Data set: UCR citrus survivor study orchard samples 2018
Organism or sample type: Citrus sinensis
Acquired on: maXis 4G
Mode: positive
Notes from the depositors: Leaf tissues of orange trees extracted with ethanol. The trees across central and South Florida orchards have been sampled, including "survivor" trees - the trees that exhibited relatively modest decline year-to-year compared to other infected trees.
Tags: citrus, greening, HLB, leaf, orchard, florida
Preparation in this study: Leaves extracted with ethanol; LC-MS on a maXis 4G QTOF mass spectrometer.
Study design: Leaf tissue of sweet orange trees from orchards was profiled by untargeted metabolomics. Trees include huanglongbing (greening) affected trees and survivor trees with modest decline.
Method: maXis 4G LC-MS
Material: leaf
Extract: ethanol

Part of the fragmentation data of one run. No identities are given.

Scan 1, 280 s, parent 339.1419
339.1423, 10000; 337.1012, 1355; 323.2662, 516; 313.9908, 645; 313.2021, 516; 302.1102, 516; 288.9837, 597; 286.0491, 597; 279.0526, 500; 229.0891, 710; 219.0117, 548; 204.0209, 548; 203.1905, 693; 191.0328, 677; 172.0875, 645; 171.0757, 548; 147.0780, 484; 146.1171, 742; 135.0784, 565; 133.1093, 758; 118.0753, 500; 83.0893, 500

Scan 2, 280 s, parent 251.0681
251.0664, 10000; 239.0447, 798; 233.1534, 1471; 230.0931, 873; 213.9970, 673; 206.1842, 848; 202.0880, 873; 195.0636, 723; 191.1531, 1197; 191.1074, 524; 187.1097, 972; 158.9912, 499; 148.1221, 449; 147.0816, 673; 146.9995, 798; 139.1109, 923; 138.9823, 798; 137.0562, 698; 135.1186, 673; 126.0914, 623; 123.0822, 997; 120.0361, 698

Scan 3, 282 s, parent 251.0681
251.0711, 10000; 232.1332, 418; 230.0899, 731; 195.0733, 783; 178.0848, 836; 170.9287, 757; 155.1048, 548; 148.0742, 940; 139.9614, 1044; 135.0685, 940; 123.0827, 1122; 97.0675, 1175

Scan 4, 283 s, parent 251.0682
251.0674, 10000; 238.0208, 1173; 237.0136, 792; 215.1819, 939; 213.0442, 880; 209.0825, 821; 207.0695, 1202; 203.0911, 1144; 195.0636, 909; 192.1076, 1730; 177.0993, 968; 171.0291, 792; 163.0773, 704; 153.0866, 1115; 147.0411, 968; 139.1129, 645; 133.0341, 1232; 129.0513, 1261; 111.0779, 1407; 109.0626, 1290; 105.0735, 1115; 95.0857, 762

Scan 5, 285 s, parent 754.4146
754.4159, 10000; 751.3671, 1383; 726.4177, 1033; 510.2986, 1650; 495.2072, 1117; 494.2512, 1067; 471.2290, 1283; 439.2219, 1100; 425.1166, 1100; 415.2428, 1000; 397.2155, 1234; 397.1909, 1200; 313.1874, 1050; 300.1614, 983; 281.0800, 1984; 245.1314, 2749; 227.1045, 3501; 217.1335, 1550; 207.0691, 1133; 200.1142, 1033; 199.1074, 2900; 171.1204, 1067

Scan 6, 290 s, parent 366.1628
357.6534, 4192; 357.1563, 10000; 339.0681, 3269; 305.0854, 1731; 293.0561, 2115; 285.1352, 1654; 284.1296, 2886; 277.2145, 4192; 275.1986, 1923; 201.0070, 2693; 187.1555, 1808; 170.9961, 3384; 159.0013, 1769; 156.0358, 1808; 149.0945, 3154; 143.0895, 2115; 135.1183, 4038; 119.0843, 2769; 113.0608, 3347; 105.0702, 2076; 91.0522, 2539; 84.9588, 1808

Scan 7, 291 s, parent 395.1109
395.1135, 10000; 393.2236, 205; 386.1090, 106; 381.0923, 116; 380.0882, 259; 377.7441, 80; 366.0675, 211; 365.0661, 1270; 317.0369, 78; 303.0484, 82; 293.2186, 91; 281.0764, 99; 273.0764, 76; 260.1548, 95; 228.0631, 69; 225.1135, 80; 219.0621, 71; 195.1645, 75; 116.0706, 69; 109.0998, 71; 101.0777, 101; 93.0734, 71

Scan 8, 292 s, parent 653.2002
651.3271, 517; 651.2294, 301; 568.2466, 314; 511.2611, 288; 427.1194, 497; 401.1391, 308; 397.1255, 1185; 396.1167, 2808; 395.1117, 10000; 395.0476, 412; 385.1300, 347; 381.0841, 674; 366.1027, 1021; 365.1002, 2323; 365.0691, 1819; 358.9449, 288; 327.1541, 399; 308.0868, 726; 299.0675, 308; 271.0947, 517; 177.0516, 393; 171.1151, 491

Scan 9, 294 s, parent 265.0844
265.0862, 10000; 255.0359, 1311; 247.0909, 951; 245.1862, 492; 225.0405, 885; 219.1447, 853; 218.0670, 885; 209.0352, 1049; 195.0520, 984; 187.1445, 1016; 187.0370, 1082; 177.1578, 525; 177.0508, 688; 173.0315, 1246; 172.0609, 951; 153.0705, 918; 128.0610, 1476; 95.0838, 1049; 91.0550, 918

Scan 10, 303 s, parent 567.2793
567.2789, 10000; 565.1725, 1763; 555.7302, 1246; 504.6948, 1307; 457.1847, 1915; 420.7634, 1428; 365.2385, 1489; 340.1846, 1763; 327.1631, 1520; 285.0404, 1338; 272.1338, 1307; 245.0904, 1338; 239.0705, 1702; 229.0888, 3223; 225.0439, 1307; 211.1402, 1277; 202.0111, 1428; 175.1266, 1338; 167.0692, 1975; 159.1135, 1581; 127.0429, 1459; 90.9758, 1216

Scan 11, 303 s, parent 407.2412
407.2421, 10000; 405.1848, 1604; 405.1526, 3616; 399.2018, 1166; 375.0970, 1078; 352.0723, 1137; 345.2351, 1632; 311.1019, 1837; 310.2900, 1487; 292.0867, 1632; 290.0786, 1428; 281.1472, 1283; 273.0848, 2654; 229.0890, 1371; 211.0252, 1982; 191.0867, 1254; 177.0541, 1137; 165.0620, 1632; 153.0865, 1137; 134.9931, 1399; 111.0794, 1166; 97.0993, 1283

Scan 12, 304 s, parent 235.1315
235.1295, 10000; 230.9536, 879; 229.0923, 1255; 217.1571, 1632; 213.0596, 460; 212.9461, 2301; 208.0518, 1298; 207.0493, 1130; 201.0616, 1589; 200.9983, 963; 193.1590, 879; 193.0755, 1632; 179.1074, 837; 176.0388, 1465; 175.1049, 879; 169.0195, 1130; 161.0959, 2888; 161.0388, 2551; 153.1323, 2468; 140.9864, 837; 132.0484, 1046; 123.0830, 795

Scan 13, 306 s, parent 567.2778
567.2787, 10000; 565.3131, 975; 486.1974, 781; 442.1968, 699; 440.6798, 715; 431.1165, 715; 345.2439, 927; 339.1113, 959; 337.1235, 911; 327.1589, 781; 321.1428, 1041; 301.1555, 699; 295.1452, 699; 276.1451, 667; 259.0998, 667; 257.0724, 797; 253.0252, 748; 243.0605, 667; 229.0855, 683; 177.0921, 797; 155.1105, 1479; 131.0491, 813

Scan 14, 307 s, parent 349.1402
349.1414, 10000; 347.2365, 319; 347.0989, 382; 346.0389, 364; 339.1568, 337; 331.1553, 337; 325.0712, 410; 309.0932, 391; 304.1329, 373; 256.0519, 319; 237.1970, 437; 229.0807, 346; 213.0919, 400; 194.1070, 373; 153.1261, 419; 143.1066, 646; 141.0215, 373; 136.1183, 373; 135.0777, 382; 131.0871, 537; 104.0632, 364; 89.0564, 309

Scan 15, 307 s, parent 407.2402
407.2406, 10000; 405.1128, 471; 387.2416, 320; 385.6665, 353; 372.0735, 547; 363.0610, 345; 315.1061, 370; 294.0830, 437; 289.1439, 421; 281.0851, 395; 279.0462, 345; 274.0842, 336; 272.0316, 320; 259.1032, 589; 251.0657, 1051; 210.0972, 378; 187.0571, 328; 184.9865, 311; 177.0421, 345; 124.9991, 345; 97.0672, 336; 96.0165, 353

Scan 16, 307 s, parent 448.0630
448.0656, 2769; 446.1211, 1149; 445.1186, 457; 435.0618, 491; 416.0681, 502; 382.1660, 446; 337.1007, 446; 335.0184, 446; 334.1020, 480; 282.0777, 1261; 281.0743, 1149; 229.0855, 737; 196.0053, 1361; 195.0085, 927; 194.0089, 10000; 165.9771, 882; 136.0201, 536; 121.1032, 1127; 119.0861, 848; 118.0873, 446; 114.0907, 870; 85.0264, 603

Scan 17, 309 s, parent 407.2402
407.2385, 10000; 405.1906, 1196; 405.1292, 1556; 390.1292, 816; 387.1178, 873; 379.2244, 1196; 327.1538, 1025; 303.0948, 1271; 292.1144, 721; 292.0919, 683; 268.1006, 892; 266.0669, 740; 251.1214, 1082; 211.0845, 816; 207.0783, 835; 200.0921, 664; 199.0573, 759; 179.0874, 835; 161.0928, 721; 159.0792, 1025; 148.0318, 759; 111.1079, 778

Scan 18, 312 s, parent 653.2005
536.1484, 272; 427.1271, 410; 426.1253, 2405; 425.1219, 10000; 411.1014, 248; 410.0984, 681; 396.0776, 355; 395.0733, 1935

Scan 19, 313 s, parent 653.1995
427.1257, 468; 426.1241, 2883; 425.1209, 10000; 411.1011, 229; 410.0956, 892; 396.0784, 665; 395.0729, 2461

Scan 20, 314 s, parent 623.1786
623.1773, 10000; 621.1935, 1455; 615.6745, 1191; 568.2064, 1096; 560.2953, 1437; 553.2966, 2742; 426.1205, 1361; 425.1225, 5083; 416.0909, 2759; 410.0774, 2155; 409.0718, 983; 403.1394, 2230; 402.0735, 983; 401.0670, 6406; 395.0826, 1002; 392.0636, 1134; 376.2025, 1172; 366.1050, 1437; 316.0629, 1021; 311.0324, 1229; 303.0205, 1021; 177.0556, 1664

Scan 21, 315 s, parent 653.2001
427.1258, 527; 426.1247, 2428; 425.1208, 10000; 410.0967, 760; 397.0901, 249; 396.0747, 506; 395.0739, 2668; 335.1822, 288

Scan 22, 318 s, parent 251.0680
249.1460, 7631; 249.0744, 5263; 242.7556, 3949; 227.0656, 10000; 197.0428, 6580; 195.0692, 6051; 191.0753, 5788; 179.1038, 6843; 179.0443, 7106; 177.0381, 8683; 171.1188, 6314; 161.1300, 9734

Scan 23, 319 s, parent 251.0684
251.0679, 10000; 249.1066, 629; 233.0820, 705; 219.0851, 762; 215.0707, 343; 196.0820, 514; 193.0818, 838; 179.0706, 400; 167.9963, 495; 164.1116, 438; 160.0359, 629; 159.0330, 267; 158.9978, 476; 157.0932, 514; 128.0609, 343; 115.9610, 591; 105.0708, 495

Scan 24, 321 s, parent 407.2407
407.2408, 10000; 405.1395, 1250; 394.1277, 2429; 389.2046, 944; 375.0822, 1014; 373.3903, 991; 369.1233, 944; 325.1600, 1533; 315.1914, 967; 301.0425, 896; 295.1342, 873; 294.0892, 1203; 279.0860, 1250; 257.0651, 873; 244.1796, 849; 244.0517, 849; 229.0876, 873; 221.1548, 920; 199.1175, 1203; 193.0336, 991; 180.0904, 873; 107.0836, 1486

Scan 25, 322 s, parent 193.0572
189.0396, 1936; 187.0581, 692; 185.0563, 2166; 179.0442, 3457; 177.1102, 1383; 170.0677, 1475; 170.0416, 7744; 161.0346, 10000; 159.1143, 1383; 158.0345, 1198; 155.0566, 1936; 154.0396, 1936; 152.0277, 2120; 151.0609, 1383; 150.0284, 1475; 143.0251, 2996; 135.1208, 1290; 135.0461, 5117; 134.0574, 1106; 124.0360, 1981; 97.9689, 1290; 83.0226, 1475

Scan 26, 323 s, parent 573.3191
457.2297, 703; 439.1902, 945; 413.7032, 690; 413.1824, 779; 409.1832, 677; 350.1494, 703; 349.1449, 4917; 347.2483, 638; 346.2442, 2976; 345.2393, 10000; 343.2312, 894; 251.1337, 817; 251.0723, 1149; 245.0755, 804; 243.1711, 4814; 229.0835, 1967; 203.1889, 1073; 165.0512, 1456; 131.0727, 817; 125.0576, 3411; 81.0706, 1136; 81.0315, 1162

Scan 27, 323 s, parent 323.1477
323.1445, 10000; 321.1992, 998; 321.1443, 457; 299.0906, 1923; 297.1107, 1663; 290.0861, 645; 289.1571, 582; 285.1057, 696; 282.0797, 821; 281.0774, 7578; 280.1325, 572; 271.0979, 1081; 265.0902, 665; 244.0568, 437; 243.0323, 499; 241.0439, 520; 229.0920, 540; 203.0333, 582; 191.0291, 769; 168.0639, 478; 157.0593, 437; 81.0693, 437

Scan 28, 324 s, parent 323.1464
323.1466, 10000; 321.2030, 466; 299.0887, 795; 297.1129, 941; 285.1177, 384; 282.0873, 575; 281.0789, 6367; 271.0945, 384; 269.1164, 548; 255.0711, 630; 254.1007, 393; 254.0430, 365; 251.1261, 521; 251.0909, 548; 243.0638, 356; 241.0467, 548; 239.0697, 904; 219.1694, 475; 217.0503, 740; 203.0294, 621; 187.0383, 365; 111.0392, 402

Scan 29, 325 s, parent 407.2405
407.2416, 10000; 405.1145, 2581; 394.1251, 469; 387.1180, 503; 376.0704, 469; 375.0680, 1799; 349.1371, 749; 347.1034, 503; 346.1272, 570; 330.0677, 447; 325.1188, 525; 317.0239, 514; 304.0507, 525; 269.1150, 480; 260.1430, 570; 254.0835, 458; 233.0305, 447; 229.0824, 704; 227.0632, 536; 161.1403, 525; 130.9993, 458; 100.0464, 458

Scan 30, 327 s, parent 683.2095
457.1366, 459; 456.1354, 2374; 455.1314, 10000; 441.1091, 434; 440.1061, 1604; 426.0863, 650; 425.0826, 2319

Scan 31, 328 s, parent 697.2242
457.1307, 242; 456.1341, 2256; 456.0869, 218; 455.1324, 10000; 441.1161, 283; 440.1044, 1118; 426.0847, 707; 425.0843, 2292; 355.1487, 203

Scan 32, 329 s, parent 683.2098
457.1359, 526; 456.1277, 2281; 455.1331, 10000; 443.2154, 207; 441.1111, 310; 440.1078, 2037; 427.0970, 266; 426.0923, 645; 425.0861, 2257; 355.1539, 801; 313.1493, 260

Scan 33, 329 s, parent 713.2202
711.3239, 671; 601.2061, 343; 597.1978, 358; 458.1263, 478; 457.1373, 575; 456.1323, 2791; 455.1314, 10000; 451.3054, 388; 446.1296, 373; 440.1004, 1142; 426.0870, 425; 425.0860, 2507; 357.1230, 351; 355.1534, 1202; 338.1782, 343; 299.0878, 448; 259.8358, 358; 229.0889, 545; 185.0728, 373; 162.0633, 448; 133.0996, 358; 109.1009, 493

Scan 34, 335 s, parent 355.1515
355.1513, 10000; 350.0671, 239; 349.0614, 191; 343.0803, 330; 331.0534, 397; 326.0817, 594; 298.0881, 483; 283.0604, 215; 256.0739, 211; 242.0476, 201; 231.1606, 244; 203.0693, 225; 203.0200, 225; 189.0566, 211; 185.0220, 828; 165.0934, 263; 163.0389, 665; 153.1299, 268; 135.1179, 225; 125.0074, 191; 97.0902, 211; 84.0802, 211

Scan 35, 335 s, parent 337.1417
337.1434, 10000; 335.1535, 1218; 326.1690, 578; 315.1049, 1050; 305.0876, 898; 293.1263, 624; 279.1929, 563; 276.2008, 700; 263.1447, 533; 247.2025, 563; 244.1055, 776; 239.1868, 518; 230.1279, 670; 223.1321, 563; 215.1791, 594; 209.1323, 578; 198.1075, 563; 197.1065, 761; 145.0977, 548; 127.0374, 518; 123.1240, 746; 121.0985, 609

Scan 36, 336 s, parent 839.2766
837.4421, 251; 656.1519, 238; 632.6563, 256; 585.1655, 256; 471.2052, 329; 421.1458, 384; 419.1386, 480; 404.1425, 2172; 403.1378, 10000; 388.1231, 617; 374.0908, 398; 373.0935, 2761; 355.0777, 448; 330.0714, 475; 327.0917, 316; 273.1928, 242; 241.0693, 1747; 211.0238, 238; 195.0726, 251; 165.0538, 485; 163.0740, 261; 135.1206, 348

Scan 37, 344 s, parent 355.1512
355.1523, 10000; 344.7037, 133; 343.0862, 199; 336.0963, 137; 326.0738, 137; 325.1052, 140; 315.1628, 155; 313.1877, 144; 308.8440, 144; 299.0493, 192; 267.0682, 166; 243.1293, 140; 229.0826, 381; 203.0371, 163; 195.1574, 140; 193.1077, 174; 185.0166, 266; 163.0369, 495; 152.1273, 140; 135.1290, 126; 135.1158, 185; 84.0792, 126

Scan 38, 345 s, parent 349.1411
349.1421, 10000; 329.1373, 628; 290.1186, 785; 286.2187, 919; 285.0424, 807; 273.1538, 919; 271.0444, 740; 244.0390, 875; 231.0344, 762; 219.0523, 740; 218.9944, 695; 210.0391, 919; 205.0385, 673; 191.1404, 718; 175.0345, 762; 163.0361, 964; 149.1348, 605; 147.1044, 897; 123.0526, 807; 119.0467, 740; 109.0633, 740; 93.0739, 718

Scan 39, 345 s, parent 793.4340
793.4329, 10000; 791.4060, 269; 570.2990, 736; 569.2892, 523; 541.3135, 330; 512.7435, 289; 494.1774, 274; 470.6741, 249; 466.2044, 259; 465.2211, 1599; 419.1266, 249; 405.2020, 244; 378.1089, 294; 371.1690, 249; 355.1464, 452; 323.1454, 401; 322.8950, 264; 304.9656, 244; 281.1775, 386; 243.0878, 503; 241.0732, 381; 201.0063, 482

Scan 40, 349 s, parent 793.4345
793.4343, 10000; 791.4253, 1075; 791.3009, 486; 571.3080, 394; 570.3049, 261; 569.2902, 1157; 537.4393, 297; 523.7817, 230; 499.3172, 230; 466.2068, 353; 465.2167, 1080; 439.1922, 348; 383.0278, 240; 358.1613, 235; 351.2104, 302; 259.0916, 583; 229.0835, 256; 201.1177, 282; 161.1305, 235; 153.1236, 240; 145.0499, 404; 120.0095, 261

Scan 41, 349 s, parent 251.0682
251.0705, 10000; 235.1625, 449; 229.0859, 449; 228.0507, 551; 222.0699, 612; 209.1554, 939; 209.0595, 980; 207.0091, 388; 197.1365, 633; 195.0643, 490; 169.0412, 959; 163.0419, 428; 157.0992, 694; 153.0459, 531; 151.0368, 673; 142.0783, 939; 139.1142, 571; 139.0750, 673; 123.0822, 857; 115.0772, 428; 115.0281, 592; 95.0834, 816

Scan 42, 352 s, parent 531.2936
531.2944, 10000; 529.2717, 424; 528.2378, 325; 520.2736, 368; 461.0478, 368; 420.1912, 374; 419.1706, 387; 417.2396, 306; 416.0846, 287; 382.1600, 343; 369.1037, 287; 368.2508, 992; 368.1415, 287; 367.2465, 1885; 346.2253, 293; 339.0302, 331; 283.0634, 287; 259.0993, 693; 240.1456, 312; 229.0805, 287; 149.1356, 481; 82.9466, 287

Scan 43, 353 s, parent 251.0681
251.0682, 10000; 249.1850, 1466; 249.1430, 471; 249.0728, 419; 234.0224, 681; 217.1659, 541; 216.0397, 855; 215.1540, 873; 195.0702, 1274; 189.1658, 628; 181.0490, 628; 178.0639, 401; 175.1052, 384; 168.0417, 733; 159.1082, 419; 148.9462, 384; 131.0005, 367; 123.8389, 558; 123.0477, 524; 121.1038, 576; 109.0670, 733; 97.0616, 820

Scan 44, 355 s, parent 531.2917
531.2932, 10000; 528.2592, 408; 521.0517, 253; 414.1559, 301; 405.2694, 279; 402.0912, 231; 378.1333, 269; 371.0812, 317; 369.2425, 296; 369.1070, 349; 368.2561, 290; 367.2443, 2886; 359.0399, 247; 349.1749, 269; 334.1678, 220; 303.1889, 580; 262.0901, 328; 229.0899, 322; 205.0522, 253; 187.0387, 360; 167.0493, 220; 114.1022, 236

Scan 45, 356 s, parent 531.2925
531.2928, 10000; 529.7880, 272; 529.2645, 206; 528.2591, 237; 412.1982, 246; 370.7578, 184; 368.2508, 391; 367.2471, 2539; 367.1906, 189; 354.0974, 308; 328.1857, 176; 303.1933, 202; 301.1278, 176; 279.0366, 198; 269.1092, 224; 251.0847, 198; 246.1190, 171; 197.1433, 180; 167.0025, 184; 153.0591, 171; 141.0743, 171; 133.0444, 167

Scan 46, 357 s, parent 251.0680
251.0695, 10000; 247.0623, 554; 243.1174, 1331; 202.0470, 975; 201.0475, 599; 197.0360, 443; 194.0873, 599; 190.1259, 1020; 166.0852, 488; 153.0467, 576; 149.0277, 776

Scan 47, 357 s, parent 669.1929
441.1103, 231; 439.6881, 262; 439.1931, 290; 438.1979, 254; 437.1877, 1053; 429.1248, 223; 425.1243, 301; 413.1000, 309; 412.1080, 2837; 411.1050, 10000; 389.1218, 309; 381.0549, 239; 358.1654, 286; 355.1555, 399; 345.2468, 517; 299.0804, 254; 281.0816, 427; 279.1569, 313; 277.1431, 258; 265.0859, 204; 229.0838, 247; 205.0650, 211

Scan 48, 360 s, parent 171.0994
171.1007, 10000; 154.1197, 632; 152.0040, 577; 150.0136, 1126; 149.9393, 906; 132.0056, 549; 122.0158, 851; 113.0595, 851; 88.9528, 1044; 88.0105, 577; 85.9483, 577

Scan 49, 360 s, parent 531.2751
531.2759, 1256; 411.1788, 220; 397.2028, 336; 263.1283, 925; 135.0803, 303; 133.0646, 1382; 120.0883, 1121; 119.0854, 10000; 117.0695, 210; 116.0701, 439; 111.0426, 223; 91.0542, 214

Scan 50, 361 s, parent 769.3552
439.1984, 421; 438.1977, 2747; 437.1933, 10000; 434.1830, 514; 356.1559, 508; 355.1519, 2129

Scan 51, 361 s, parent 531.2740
531.2745, 1309; 411.1765, 302; 397.2000, 446; 263.1281, 877; 235.1484, 267; 135.0796, 331; 133.0654, 1064; 120.0882, 970; 119.0854, 10000; 116.0696, 358; 111.0437, 331; 91.0535, 231

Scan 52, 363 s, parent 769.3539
455.1666, 236; 454.1738, 379; 453.1703, 1174; 439.2016, 457; 438.1946, 2834; 437.1920, 10000; 356.1514, 536; 355.1519, 2393

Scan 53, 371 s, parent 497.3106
497.3159, 10000; 495.2965, 1613; 479.3023, 1493; 393.1928, 1493; 368.0879, 1403; 358.6577, 1403; 358.1699, 1791; 335.2646, 8506; 326.1677, 1493; 281.9027, 1522; 273.0833, 1553; 269.0784, 1613; 267.1564, 1940; 267.0988, 6211; 261.2264, 1553; 261.0288, 1403; 252.0688, 1821; 251.0658, 2358; 201.0718, 2299; 131.0865, 1493; 107.0831, 2059; 91.0375, 1791

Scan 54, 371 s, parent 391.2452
391.2460, 10000; 389.1933, 92; 389.1235, 1003; 374.1003, 219; 360.0809, 194; 359.0747, 915; 349.1455, 303; 341.0719, 129; 333.0801, 75; 332.0941, 69; 331.0803, 149; 328.1033, 104; 321.1790, 72; 315.1013, 80; 298.0423, 171; 297.0385, 97; 284.0811, 75; 230.1268, 75; 229.0864, 122; 197.0044, 100; 191.1455, 80; 107.0757, 74

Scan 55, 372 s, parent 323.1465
323.1463, 10000; 321.1617, 125; 311.0984, 128; 299.0889, 142; 297.1116, 445; 290.0743, 253; 282.0901, 192; 281.0770, 1447; 273.0921, 125; 271.0936, 213; 255.0655, 206; 253.0856, 219; 239.0724, 634; 227.0696, 287; 199.1687, 246; 191.0363, 135; 189.1693, 125; 179.0797, 132; 177.1071, 138; 158.9820, 125; 152.0626, 155; 131.0878, 132

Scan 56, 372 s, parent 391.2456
391.2470, 10000; 389.2303, 1582; 389.1975, 405; 389.1248, 2820; 376.1042, 259; 375.1047, 372; 374.0956, 467; 360.0794, 608; 359.0754, 1414; 359.0374, 332; 349.1417, 974; 341.0675, 259; 331.0827, 969; 316.0587, 394; 313.0701, 310; 300.9071, 282; 298.0446, 282; 273.0757, 439; 213.0509, 270; 152.0303, 372; 132.0994, 237; 85.0287, 237

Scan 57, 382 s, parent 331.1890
331.1909, 10000; 329.1636, 623; 311.0633, 378; 309.0817, 845; 291.0649, 945; 287.1122, 323; 268.1001, 412; 243.1000, 389; 241.0748, 567; 229.0845, 701; 223.0621, 367; 215.0606, 378; 192.0410, 345; 190.0594, 356; 188.0664, 323; 184.1333, 311; 183.1374, 345; 167.1086, 367; 153.1258, 2147; 135.1148, 378; 130.0811, 512; 109.0633, 334

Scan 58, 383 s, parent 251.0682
251.0700, 10000; 243.1188, 1226; 234.1270, 751; 222.9142, 553; 215.0529, 1699; 195.0690, 1740; 194.0310, 1542; 185.9966, 1501; 153.9563, 1226; 147.0796, 1740; 137.0579, 632; 134.0726, 1305; 121.0926, 1107; 120.0444, 1226; 115.0036, 1344; 111.0716, 988; 85.0975, 1660

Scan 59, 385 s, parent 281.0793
281.0833, 10000; 279.1509, 683; 276.9997, 705; 265.1579, 485; 259.0963, 1454; 246.0456, 441; 229.0892, 507; 225.1279, 485; 219.1398, 639; 215.0681, 771; 210.0693, 441; 200.8521, 705; 197.1250, 727; 145.0254, 705; 131.0002, 507; 121.0928, 859; 111.0833, 793; 102.9699, 396; 99.0420, 727

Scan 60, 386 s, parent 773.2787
773.2789, 10000; 771.2771, 293; 758.2543, 194; 744.2368, 304; 743.2325, 557; 725.2189, 295; 621.1563, 669; 620.1499, 316; 442.1187, 345; 441.1155, 1500; 440.1085, 396; 427.0969, 182; 426.0915, 173; 420.1376, 314; 419.1355, 531; 412.0745, 241; 411.0685, 897; 389.0890, 280; 263.0551, 221; 237.0744, 269; 185.0197, 410; 153.1265, 203

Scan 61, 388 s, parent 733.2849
731.4274, 5391; 731.3677, 1582; 573.3806, 1606; 563.1594, 1904; 553.3506, 2454; 535.2480, 1377; 489.1233, 1445; 420.1410, 3623; 419.1364, 10000; 404.1093, 1422; 390.0873, 1629; 389.2340, 1720; 389.0997, 1560; 349.1974, 1537; 281.0781, 1811; 244.1429, 1399; 165.0521, 1353; 135.1195, 6493; 107.0860, 1651; 95.0843, 2362; 93.0713, 1468; 91.0530, 1720

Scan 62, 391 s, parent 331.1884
331.1844, 10000; 329.1633, 4077; 313.1121, 1399; 309.0668, 1042; 308.1140, 952; 298.0963, 1042; 283.1741, 1071; 274.0338, 923; 269.1648, 1459; 248.1050, 1042; 243.0952, 1101; 239.1807, 923; 214.0635, 1220; 213.1155, 1161; 171.1089, 893; 163.0410, 1488; 155.0720, 952; 143.0827, 1250; 135.1180, 1488; 129.0695, 982; 123.0768, 1042; 109.0957, 952

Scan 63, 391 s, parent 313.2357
313.2364, 10000; 311.1919, 252; 245.0774, 354; 243.1185, 276; 243.0332, 244; 242.9885, 268; 229.0820, 402; 228.0735, 268; 227.0970, 307; 201.0505, 284; 182.0645, 252; 175.0418, 425; 163.0348, 1385; 161.9824, 299; 161.0125, 252; 149.0606, 276; 142.0802, 402; 138.0642, 346; 135.1188, 528; 133.0997, 528; 107.0877, 425; 79.0538, 252
